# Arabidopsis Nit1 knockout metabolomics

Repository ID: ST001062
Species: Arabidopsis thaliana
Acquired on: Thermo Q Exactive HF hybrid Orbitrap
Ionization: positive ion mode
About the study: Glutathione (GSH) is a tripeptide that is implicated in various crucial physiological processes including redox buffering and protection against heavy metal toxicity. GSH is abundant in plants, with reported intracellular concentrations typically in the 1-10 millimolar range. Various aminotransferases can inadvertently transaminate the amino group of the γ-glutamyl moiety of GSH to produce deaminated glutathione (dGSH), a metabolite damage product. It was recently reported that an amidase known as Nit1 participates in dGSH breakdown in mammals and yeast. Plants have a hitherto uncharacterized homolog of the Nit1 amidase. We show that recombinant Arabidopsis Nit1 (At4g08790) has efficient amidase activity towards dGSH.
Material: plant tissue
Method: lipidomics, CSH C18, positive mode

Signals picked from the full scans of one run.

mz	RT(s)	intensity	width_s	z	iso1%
918.7564	540	6.5e5	3	-	-
317.1152	540	6.0e5	11	1	23
436.3425	540	6.0e5	13	1	28
279.1414	540	5.5e5	21	-	-
901.7422	540	5.5e5	3	1	53
167.0340	540	4.8e5	6	-	-
216.9230	540	6.2e5	21	-	-
1021.7999	542	1.2e6	5	-	-
132.1384	542	5.4e5	53	-	-
684.6303	542	5.0e5	3	1	44
746.0022	542	4.7e5	3	2	116
214.1056	543	5.8e5	23	-	-
214.1019	544	1.2e6	10	-	-
131.1629	545	1.9e6	2	-	-
686.6457	546	1.4e6	3	1	41
1115.3023	546	1.1e6	3	1	104
688.6613	546	1.0e6	3	1	54
1114.3013	546	7.8e5	3	-	-
854.7238	546	7.4e5	4	1	59
880.7397	546	6.1e5	4	1	61
214.1091	547	4.9e5	8	-	-
196.1800	549	3.1e6	4	2	18
805.6627	549	2.3e6	4	1	63
196.1858	549	2.0e6	4	2	15
196.4307	549	1.8e6	4	-	-
196.4365	549	1.2e6	3	-	-
545.5089	549	1.2e6	3	1	52
327.3047	549	1.1e6	3	1	33
744.6666	549	1.1e6	4	1	57
395.3675	549	1.0e6	4	1	34
217.1952	549	9.5e5	3	-	-
189.1639	549	8.4e5	4	1	10
847.6478	549	8.2e5	4	1	54
205.1954	549	7.2e5	3	-	-
381.3519	549	6.5e5	3	1	35
421.3836	549	5.6e5	3	1	25
285.2579	549	5.5e5	4	-	-
257.2266	549	5.1e5	3	-	-
463.4303	549	5.0e5	5	-	-
1043.8417	549	5.0e5	9	1	83
409.3833	549	1.6e6	5	1	39
811.7448	549	1.5e6	4	1	67
341.3207	549	1.4e6	3	1	23
477.4461	549	1.3e6	3	1	34
149.1327	549	1.0e6	4	-	-
667.6187	549	9.7e5	3	1	41
449.4148	549	8.3e5	4	1	44
259.2422	549	8.1e5	3	-	-
273.2581	549	7.5e5	4	-	-
203.1796	549	7.2e5	3	-	-
163.1482	549	7.1e5	3	-	-
599.5562	549	7.0e5	4	-	-
531.4930	549	6.5e5	4	1	22
747.6076	549	6.1e5	3	1	47
191.1795	549	5.8e5	5	-	-
339.3052	549	5.7e5	4	-	-
613.5714	549	5.5e5	3	1	51
245.2268	549	5.4e5	4	-	-
543.4932	549	5.3e5	4	1	25
177.1640	549	5.1e5	3	-	-
475.4306	549	4.7e5	2	-	-
268.3002	550	7.6e5	4	-	-
994.3313	550	2.4e6	3	1	92
149.0199	550	5.3e5	8	-	-
550.5929	551	1.5e6	3	1	40
842.7242	552	7.5e5	3	1	67
413.2666	553	2.3e6	5	1	26
706.6505	553	5.3e5	3	-	-
279.1528	553	8.9e5	5	-	-
703.6228	553	4.9e5	4	1	46
214.0803	554	1.5e6	22	-	-
214.1019	554	1.3e6	5	-	-
1155.3270	555	1.6e6	4	-	-
654.6195	555	6.6e5	6	1	67
1156.3316	555	2.1e6	4	1	103
782.7187	555	7.9e5	4	1	69
1198.3956	555	7.8e5	5	1	67
1159.3324	555	6.8e5	4	1	74
126.0320	555	5.2e5	4	-	-
282.0739	556	2.3e6	4	-	-
282.8234	556	1.7e6	4	2	26
1180.3269	556	1.7e6	3	1	104
1129.1707	556	1.6e6	4	1	93
1129.2001	556	1.2e6	3	1	98
1113.2920	556	1.1e6	4	1	108
282.8334	556	1.0e6	4	-	-
1130.1279	556	5.7e5	2	-	-
125.5911	556	3.3e6	3	3	15
125.4801	556	3.2e6	4	3	31
125.8100	556	3.1e6	4	-	-
125.3690	556	2.8e6	4	-	-
282.5736	556	2.6e6	4	2	38
282.3240	556	2.6e6	4	-	-
1129.4643	556	1.9e6	4	1	104
282.5836	556	1.6e6	4	2	36
282.3340	556	1.5e6	4	-	-
282.0839	556	1.3e6	4	-	-
1179.3281	556	1.3e6	4	-	-
829.5654	556	9.1e5	4	-	-
1129.5061	556	6.9e5	3	-	-
151.0755	557	7.0e5	4	-	-
191.6591	558	2.7e6	4	2	17
787.5802	558	1.9e6	6	1	62
191.6647	558	1.7e6	4	2	15
191.9098	558	1.6e6	4	-	-
214.1017	558	1.1e6	3	-	-
191.9154	558	1.0e6	4	-	-
599.4833	558	4.9e5	3	-	-
794.6805	558	5.4e5	3	-	-
897.7654	558	1.9e6	4	-	-
964.8359	559	1.0e6	4	1	66
873.6953	560	2.3e6	4	1	59
706.6510	560	1.2e6	7	1	61
922.7880	560	7.7e5	4	1	58
915.6852	560	8.5e5	4	1	69
543.4932	560	6.1e5	5	1	47
880.7195	561	2.4e6	4	1	64
863.6924	561	5.3e5	4	-	-
916.7977	562	7.0e5	4	1	68
885.6747	562	6.6e5	4	1	68
323.1970	563	4.8e5	16	1	17
920.7724	563	9.6e5	4	1	92
942.8130	563	8.2e5	5	1	69
925.7273	563	5.7e5	4	1	60
947.7699	565	5.9e5	5	1	63
644.5986	566	4.6e5	6	1	63
214.1002	568	1.2e6	12	-	-
543.4934	568	4.6e5	5	-	-
856.7401	568	6.9e5	4	1	62
413.2667	569	3.6e6	20	1	27
160.0759	569	1.1e6	3	1	6
1188.3211	569	6.8e5	3	1	79
317.1153	569	5.3e5	21	1	15
141.0006	571	4.3e6	15	-	-
214.1020	571	1.5e6	16	-	-
216.0948	571	1.0e6	76	-	-
214.1056	571	5.9e5	32	-	-
532.4401	572	4.5e5	8	-	-
191.0706	572	1.1e6	3	-	-
727.6740	573	2.0e6	3	1	57
687.6815	573	1.8e6	3	1	56
704.7078	573	6.9e5	4	1	51
532.5459	573	7.5e5	4	1	43
896.7891	573	5.6e5	3	1	56
1069.3516	574	3.0e6	4	1	82
1068.3508	574	2.6e6	4	-	-
1016.8449	575	4.9e6	4	1	72
1021.7998	575	2.8e6	4	1	73
844.7401	575	7.3e5	6	1	57
369.3521	575	6.3e5	5	1	25
749.6242	575	6.3e5	3	1	68
981.8069	575	6.3e5	4	1	92
772.6975	576	7.0e5	4	1	58
477.4461	576	5.4e5	4	1	39
214.0803	577	1.7e6	79	-	-
141.0006	577	3.8e6	5	-	-
133.5901	577	1.1e6	4	3	36
133.7013	577	8.4e5	4	3	22
133.8123	577	6.8e5	4	-	-
150.0269	580	3.1e6	2	-	-
163.1330	581	1.9e6	46	-	-
891.6858	582	5.9e5	4	1	64
940.8349	582	5.1e5	4	1	67
994.8601	583	1.7e6	5	1	89
999.8152	583	9.0e5	6	1	79
917.7009	583	8.6e5	4	1	61
966.8508	583	7.4e5	3	1	69
679.6190	583	6.2e5	7	-	-
726.6984	584	1.3e6	4	1	55
731.6538	585	1.3e6	4	1	52
943.7161	588	6.1e5	3	1	53
214.0742	589	5.9e5	32	-	-
966.8281	589	7.9e5	5	1	75
970.8447	589	6.6e5	5	-	-
949.7951	589	4.7e5	5	-	-
163.1330	590	1.8e6	46	-	-
857.7525	591	1.2e6	4	-	-
817.7593	591	8.0e5	4	1	61
150.0269	591	4.2e6	8	-	-
682.6511	591	3.5e6	6	1	43
858.7558	591	1.1e6	5	1	50
944.8285	591	5.2e5	5	1	66
279.1454	591	4.8e5	20	-	-
209.0811	593	1.6e6	6	1	11
191.0706	593	1.2e6	7	1	15
687.6068	593	9.2e5	4	1	49
695.5751	593	3.9e6	5	1	54
812.7290	593	2.2e6	4	1	61
545.5090	593	1.2e6	3	1	44
817.6849	593	8.4e5	3	1	60
411.7863	594	5.4e5	4	-	-
150.0269	594	3.3e6	3	-	-
297.2582	595	4.9e5	4	-	-
664.6037	595	4.8e5	4	1	65
1143.3701	595	3.3e6	3	1	104
1142.3693	595	2.8e6	3	-	-
369.3520	595	5.0e5	4	1	15
214.1021	597	1.4e6	51	-	-
214.1056	597	6.1e5	7	-	-
141.0006	599	3.8e6	3	-	-
